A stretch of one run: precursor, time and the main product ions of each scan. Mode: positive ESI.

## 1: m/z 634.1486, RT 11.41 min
"207.0365","5"
"210.0148","5"
"225.0406","7"
"225.0657","8"
"226.0500","7"
"227.0429","10"
"287.0139","7"
"288.0038","7"
"299.0765","9"
"300.0570","5"
"301.0597","5"
"357.0599","14"
"358.0689","7"
"371.1183","5"
"371.2290","5"
"372.1204","11"
"373.1037","7"
"374.0959","15"
"393.4735","5"
"447.1225","6"
"631.4376","6"
"634.1504","100"

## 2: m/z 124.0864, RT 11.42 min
"83.0600","2"
"124.0854","100"

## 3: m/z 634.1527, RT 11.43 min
"75.0408","8"
"109.0277","8"
"184.9795","7"
"223.0701","8"
"224.0744","8"
"225.0639","12"
"227.0455","10"
"285.0269","12"
"299.0723","18"
"301.0592","10"
"335.1602","8"
"357.0653","8"
"359.0751","9"
"373.1074","19"
"374.1005","22"
"375.1064","18"
"430.0765","7"
"441.1324","8"
"448.1200","8"
"494.5022","7"
"511.3066","8"
"634.1513","100"

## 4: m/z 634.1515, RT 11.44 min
"173.0188","7"
"175.1231","7"
"223.0695","15"
"224.0068","9"
"224.0669","14"
"225.0652","12"
"226.0573","17"
"228.0490","7"
"248.1683","7"
"249.9699","7"
"277.1823","10"
"288.0021","11"
"296.2661","8"
"343.0189","7"
"372.1062","18"
"373.0990","8"
"374.0880","16"
"606.9653","8"
"630.9882","8"
"631.1978","7"
"632.5145","10"
"634.1520","100"

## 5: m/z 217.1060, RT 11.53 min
"80.9453","6"
"107.0673","4"
"120.0792","6"
"133.9309","12"
"135.9236","7"
"153.9453","12"
"160.0871","7"
"174.9472","11"
"176.9583","7"
"192.9734","9"
"212.9560","6"
"217.1062","100"

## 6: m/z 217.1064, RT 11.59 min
"117.9616","8"
"118.0852","10"
"119.0484","12"
"133.9742","11"
"149.0809","10"
"151.9418","9"
"152.9419","10"
"160.0826","10"
"175.1146","13"
"176.9517","13"
"178.1507","6"
"181.0129","16"
"200.1207","10"
"201.1124","10"
"217.1056","100"

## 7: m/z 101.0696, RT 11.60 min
"94.9444","7"
"98.0047","17"
"101.0705","100"

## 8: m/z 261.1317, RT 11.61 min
"90.9707","9"
"160.0732","11"
"182.1673","7"
"185.8759","8"
"201.0795","9"
"203.1168","5"
"205.1159","7"
"216.1176","9"
"216.9653","8"
"228.8922","4"
"231.0303","9"
"237.8830","6"
"238.8844","9"
"243.8863","10"
"261.1289","100"

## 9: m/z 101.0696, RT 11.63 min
"89.0005","6"
"98.0065","11"
"101.0698","100"

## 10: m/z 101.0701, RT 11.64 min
"89.0007","25"
"89.8929","4"
"98.0048","19"
"101.0693","100"

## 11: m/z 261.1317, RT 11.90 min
"80.9462","8"
"90.9743","9"
"120.0023","7"
"136.0891","3"
"160.1333","4"
"167.0705","3"
"178.0594","3"
"178.0937","4"
"179.0871","3"
"192.8701","3"
"203.1157","3"
"204.0362","3"
"210.8859","6"
"213.1093","3"
"217.8945","6"
"220.0059","4"
"220.1034","4"
"233.9006","8"
"238.8854","3"
"255.9022","3"
"258.9053","4"
"261.1308","100"

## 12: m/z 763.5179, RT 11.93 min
"85.0991","4"
"99.0743","3"
"101.0699","100"
"102.0727","7"
"103.0703","3"
"166.1264","3"
"175.0316","3"
"184.0382","3"
"184.0737","77"
"185.0756","4"
"198.0483","3"
"380.0759","4"
"439.2177","3"
"493.3517","3"
"578.5121","4"
"671.5025","4"
"672.4053","3"
"759.5726","4"
"760.5981","14"
"761.4533","3"
"761.5712","6"
"761.6162","9"

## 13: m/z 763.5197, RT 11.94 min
"97.0708","3"
"101.0693","95"
"102.0701","8"
"103.0751","3"
"118.0924","4"
"124.9986","6"
"184.0741","100"
"185.0737","7"
"203.0334","4"
"204.1865","4"
"331.2164","3"
"361.2843","6"
"541.0218","4"
"568.3623","3"
"696.0476","3"
"759.5634","7"
"759.8688","4"
"760.0186","4"
"760.5086","4"
"760.5784","21"
"760.6536","5"
"761.6047","7"

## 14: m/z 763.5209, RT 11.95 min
"85.1004","3"
"101.0694","100"
"124.9984","4"
"151.0189","2"
"184.0737","71"
"185.0764","4"
"190.9007","2"
"252.8718","2"
"272.9630","2"
"340.2890","2"
"431.2555","2"
"483.0771","3"
"532.2886","2"
"578.5192","5"
"617.6063","3"
"620.6024","3"
"636.4069","2"
"759.5549","6"
"759.6359","8"
"760.6075","8"
"761.5830","13"
"763.5227","4"

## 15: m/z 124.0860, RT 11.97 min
"123.0935","14"
"123.9597","2"
"124.0381","35"
"124.0862","100"

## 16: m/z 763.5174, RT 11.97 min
"101.0694","100"
"125.0008","5"
"184.0723","87"
"254.9064","3"
"274.0860","3"
"293.1121","3"
"297.1858","3"
"341.3054","7"
"372.0308","3"
"429.0179","3"
"501.4233","3"
"568.3956","3"
"570.3552","5"
"577.5175","3"
"759.5412","3"
"759.5842","8"
"759.6503","3"
"760.5751","10"
"760.6149","9"
"761.5085","3"
"761.5890","12"
"763.5206","5"

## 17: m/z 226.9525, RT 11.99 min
"90.9750","100"
"116.9681","17"
"117.9799","36"
"132.9651","14"
"139.9877","24"
"140.9911","17"
"142.9732","15"
"143.9611","50"
"145.9532","24"
"161.9645","45"
"163.9633","52"
"179.9657","17"
"182.1147","40"
"183.1200","32"
"184.0294","64"
"184.9850","32"
"185.0281","24"
"185.9945","28"
"187.0837","22"
"187.9881","28"
"202.9941","17"
"225.1441","32"

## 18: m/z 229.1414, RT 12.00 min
"119.9755","9"
"134.9669","6"
"162.0488","4"
"163.9651","11"
"184.8943","8"
"186.9301","3"
"186.9826","8"
"187.9824","12"
"211.1313","6"
"229.1427","100"

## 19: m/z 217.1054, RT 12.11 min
"82.9660","10"
"83.0809","11"
"123.0747","14"
"133.9266","10"
"136.0933","10"
"151.9447","40"
"171.9439","9"
"174.9382","7"
"174.9604","13"
"217.1047","100"

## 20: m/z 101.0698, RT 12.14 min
"89.0017","4"
"101.0694","100"

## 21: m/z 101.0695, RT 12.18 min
"74.9342","6"
"89.0042","6"
"98.0020","8"
"101.0698","100"

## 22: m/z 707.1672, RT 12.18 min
"184.0682","10"
"223.0664","10"
"224.0652","10"
"241.0896","6"
"285.0127","9"
"287.0120","6"
"298.0812","9"
"299.0611","9"
"299.0884","9"
"313.2733","20"
"341.0297","6"
"356.0745","10"
"357.0712","9"
"358.0699","6"
"371.1021","14"
"372.1004","12"
"373.0955","11"
"447.1226","6"
"495.2654","8"
"687.1318","7"
"705.5019","7"
"707.1661","100"

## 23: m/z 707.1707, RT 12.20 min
"117.0921","6"
"184.0719","16"
"225.0488","8"
"282.0576","8"
"285.0108","5"
"286.0123","7"
"299.0515","6"
"313.2780","13"
"355.0738","6"
"356.0749","7"
"357.0678","8"
"359.0286","7"
"371.1014","8"
"373.1008","8"
"431.0878","5"
"495.2757","7"
"663.4564","6"
"664.4647","6"
"704.4978","7"
"705.1705","7"
"705.4883","11"
"707.1701","100"

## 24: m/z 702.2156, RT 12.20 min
"81.0293","19"
"215.1413","27"
"223.0639","52"
"225.0474","34"
"247.8276","24"
"267.0002","31"
"281.0549","23"
"285.0091","24"
"286.8615","17"
"299.0686","49"
"315.0954","21"
"325.2244","18"
"355.0708","100"
"356.0689","39"
"359.0298","62"
"371.1030","87"
"398.2519","17"
"429.0845","31"
"445.1144","27"
"446.1186","24"
"467.3069","20"
"698.9675","56"

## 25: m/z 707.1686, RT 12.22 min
"117.0907","8"
"184.0852","9"
"225.0597","8"
"285.0088","9"
"301.0570","8"
"306.1970","11"
"313.2770","17"
"327.0791","9"
"355.0796","9"
"356.0737","8"
"359.0375","10"
"371.1057","10"
"372.0971","12"
"373.0972","12"
"431.0874","17"
"495.2829","8"
"590.0712","8"
"607.3654","8"
"608.3936","8"
"704.4995","16"
"705.4865","11"
"707.1726","100"

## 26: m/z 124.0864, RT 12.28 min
"83.0595","5"
"124.0859","100"

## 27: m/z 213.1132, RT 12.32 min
"115.9648","14"
"119.0698","5"
"130.0838","9"
"131.0923","18"
"169.0612","9"
"195.0931","10"
"213.1153","100"

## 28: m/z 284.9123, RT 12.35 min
"80.9513","10"
"133.0842","12"
"158.0995","9"
"161.1056","11"
"173.0910","15"
"202.1286","12"
"212.8817","11"
"222.8799","11"
"233.9010","23"
"238.1287","12"
"241.2140","9"
"243.8941","9"
"245.8887","15"
"256.8820","12"
"261.8969","100"
"263.8915","23"
"279.9059","40"
"281.8995","9"
"283.1182","11"
"283.1479","11"
"283.2408","13"
"283.2774","11"

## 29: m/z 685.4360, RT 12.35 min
"99.0803","4"
"146.9836","4"
"168.0364","3"
"184.0699","3"
"244.1662","4"
"247.8272","5"
"302.2052","3"
"313.2134","4"
"325.2242","3"
"326.8869","4"
"331.2142","6"
"368.2611","3"
"377.1770","4"
"506.3306","4"
"516.8482","3"
"525.3479","3"
"608.7103","3"
"680.1451","3"
"681.9745","4"
"682.5588","4"
"683.4922","5"
"685.4374","100"

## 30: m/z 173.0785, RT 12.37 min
"81.0680","8"
"90.9753","5"
"110.0939","6"
"117.9569","7"
"130.0609","7"
"133.9339","9"
"141.9630","7"
"153.0228","8"
"173.0775","100"

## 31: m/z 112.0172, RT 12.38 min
"78.9958","14"
"80.0000","19"
"88.0058","32"
"89.0005","34"
"93.0024","12"
"97.0077","100"
"98.0070","97"
"99.0048","14"
"100.0137","46"
"106.0121","35"
"109.0182","80"
"110.0129","12"

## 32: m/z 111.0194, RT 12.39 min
"78.9991","28"
"80.9937","15"
"88.0019","46"
"97.0072","100"
"98.0069","22"
"100.0127","38"
"101.0081","32"
"106.0134","62"
"107.0143","10"
"109.0149","34"
"111.0158","13"

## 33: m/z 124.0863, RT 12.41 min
"115.9655","2"
"124.0860","100"

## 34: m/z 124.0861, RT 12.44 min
"83.0568","1"
"124.0858","100"

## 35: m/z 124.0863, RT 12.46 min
"75.9785","1"
"124.0854","100"

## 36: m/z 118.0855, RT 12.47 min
"101.0562","6"
"118.0862","100"

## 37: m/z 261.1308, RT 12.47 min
"90.9759","10"
"91.0365","7"
"116.9740","13"
"124.0807","9"
"174.0623","9"
"205.0822","9"
"215.8783","6"
"218.9282","6"
"238.8818","8"
"241.8727","7"
"255.9044","7"
"259.1574","7"
"261.1325","100"

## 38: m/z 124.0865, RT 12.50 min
"107.0557","1"
"124.0863","100"

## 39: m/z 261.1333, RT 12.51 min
"80.9461","5"
"90.9721","9"
"134.9931","11"
"138.0983","9"
"147.0047","10"
"147.0780","13"
"163.0874","6"
"181.0256","12"
"187.0309","7"
"200.9339","16"
"220.8795","11"
"222.0785","7"
"230.1694","6"
"231.1112","14"
"232.8894","9"
"243.8909","19"
"259.1228","5"
"261.1335","100"

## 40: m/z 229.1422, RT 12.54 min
"91.9763","10"
"112.0530","12"
"130.0558","11"
"130.0903","12"
"141.9660","11"
"145.9559","18"
"150.0700","8"
"154.1347","8"
"161.0815","11"
"181.9801","11"
"186.9820","5"
"189.1163","9"
"229.1416","100"

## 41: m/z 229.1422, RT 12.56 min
"92.9801","6"
"117.9616","6"
"119.9735","11"
"145.9517","16"
"163.9654","10"
"168.9826","5"
"174.1254","3"
"181.9784","4"
"185.9842","5"
"186.9827","5"
"187.9874","6"
"190.8649","7"
"199.0885","5"
"211.1307","4"
"213.1131","5"
"229.1428","100"

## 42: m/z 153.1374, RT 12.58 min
"112.1101","8"
"126.0664","7"
"135.0782","7"
"153.1407","100"

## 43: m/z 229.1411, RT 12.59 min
"91.9790","6"
"101.9603","6"
"119.9750","7"
"120.9766","6"
"134.9606","5"
"163.9676","5"
"184.8907","3"
"186.9521","3"
"186.9797","13"
"188.9060","5"
"189.1033","8"
"200.9746","5"
"202.9101","4"
"205.9860","5"
"208.9659","6"
"229.1431","100"

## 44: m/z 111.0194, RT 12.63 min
"84.0625","19"
"88.0037","58"
"89.0012","34"
"97.0091","100"
"98.0052","20"
"100.0118","55"
"106.0157","55"
"109.0200","63"

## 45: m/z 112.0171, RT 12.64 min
"79.9947","21"
"88.0046","100"
"88.9984","34"
"91.0100","24"
"97.0082","31"
"98.0104","61"
"98.9966","10"
"100.0102","48"
"101.0085","28"
"106.0137","62"
"107.0102","27"
"109.0166","31"
"110.0155","25"

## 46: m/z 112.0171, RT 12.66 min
"88.0022","65"
"89.0014","29"
"91.9013","8"
"93.9951","10"
"97.0073","100"
"97.0788","4"
"97.9409","19"
"98.0056","72"
"99.9184","13"
"100.0103","64"
"101.0104","25"
"106.0134","35"
"107.0102","25"
"109.0171","49"
"110.0105","18"

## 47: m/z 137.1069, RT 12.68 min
"80.9460","4"
"94.9424","5"
"96.0809","8"
"97.0747","5"
"105.0067","5"
"110.0580","5"
"111.9125","4"
"114.0126","6"
"115.9081","9"
"115.9616","4"
"116.9691","3"
"117.9605","6"
"118.9598","5"
"119.0585","6"
"120.0474","7"
"125.0188","16"
"126.0217","17"
"127.0203","8"
"137.1068","100"

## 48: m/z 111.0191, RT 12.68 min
"78.9972","9"
"88.0032","20"
"89.0015","9"
"97.0080","100"
"98.0086","22"
"100.0121","26"
"101.0097","17"
"106.0099","18"
"107.0129","16"
"109.0191","29"
"111.0218","9"

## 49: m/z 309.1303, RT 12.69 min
"80.9162","5"
"95.0472","10"
"115.0338","11"
"140.0663","15"
"185.8014","8"
"228.0782","5"
"237.9061","8"
"261.1275","6"
"262.9484","7"
"292.2264","10"
"309.1316","100"

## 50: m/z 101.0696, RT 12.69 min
"89.0032","3"
"90.0041","4"
"94.0001","3"
"98.0065","4"
"101.0696","100"

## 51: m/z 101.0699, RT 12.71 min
"89.0008","4"
"98.0046","6"
"99.0057","7"
"101.0691","100"

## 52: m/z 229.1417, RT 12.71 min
"80.9470","8"
"90.9749","5"
"119.9736","12"
"130.0823","6"
"149.0735","6"
"159.9676","5"
"163.0549","6"
"163.9662","4"
"164.9651","9"
"173.0927","6"
"176.0932","4"
"184.8899","6"
"186.9434","4"
"187.0956","8"
"188.7996","9"
"198.1106","8"
"204.9967","7"
"212.1191","4"
"229.1426","100"

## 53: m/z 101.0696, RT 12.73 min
"100.0734","18"
"100.1109","2"
"101.0489","3"
"101.0702","100"

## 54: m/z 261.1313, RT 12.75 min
"118.0620","12"
"123.0162","6"
"140.9473","10"
"160.0701","7"
"162.9069","6"
"174.9961","8"
"189.0967","11"
"192.8764","8"
"200.9072","5"
"219.1662","8"
"220.1212","8"
"240.0108","6"
"254.9016","8"
"259.2874","11"
"261.1297","100"

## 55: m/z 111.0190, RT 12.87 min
"78.9995","19"
"79.8904","5"
"88.0024","52"
"88.9983","5"
"96.9932","15"
"97.0085","100"
"98.0070","5"
"100.0159","25"
"105.9855","11"
"109.0189","25"
"109.1299","7"
"111.0155","30"

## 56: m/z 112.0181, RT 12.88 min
"79.9898","17"
"88.0038","25"
"89.0002","37"
"97.0091","78"
"98.0062","100"
"99.0813","19"
"100.0108","59"
"101.0074","9"
"106.0151","18"
"107.0083","15"
"109.0165","32"

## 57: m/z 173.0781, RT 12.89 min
"130.0631","28"
"133.9279","7"
"151.9424","7"
"169.9470","7"
"173.0769","100"

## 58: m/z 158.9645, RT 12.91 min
"86.0956","8"
"90.9755","100"
"98.0574","7"
"135.9656","7"
"142.0862","12"

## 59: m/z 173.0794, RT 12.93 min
"123.0584","6"
"130.0619","8"
"131.0640","9"
"133.9283","8"
"169.9556","6"
"173.0782","100"

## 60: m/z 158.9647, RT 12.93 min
"90.9757","100"

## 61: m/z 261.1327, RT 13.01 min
"80.9475","3"
"82.9461","2"
"90.9747","12"
"133.9772","1"
"135.0031","2"
"138.1043","2"
"165.9708","2"
"202.1336","2"
"218.1442","1"
"220.1197","2"
"234.9167","2"
"238.0056","4"
"243.8841","3"
"246.1380","2"
"247.9369","1"
"251.9138","4"
"256.8929","2"
"259.1115","3"
"259.1522","2"
"259.1846","1"
"259.2272","2"
"261.1312","100"

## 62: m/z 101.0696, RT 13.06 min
"98.0074","3"
"101.0700","100"

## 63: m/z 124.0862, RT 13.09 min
"83.0586","4"
"124.0857","100"

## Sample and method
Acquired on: maXis
Method: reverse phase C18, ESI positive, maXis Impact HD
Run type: blank
Study: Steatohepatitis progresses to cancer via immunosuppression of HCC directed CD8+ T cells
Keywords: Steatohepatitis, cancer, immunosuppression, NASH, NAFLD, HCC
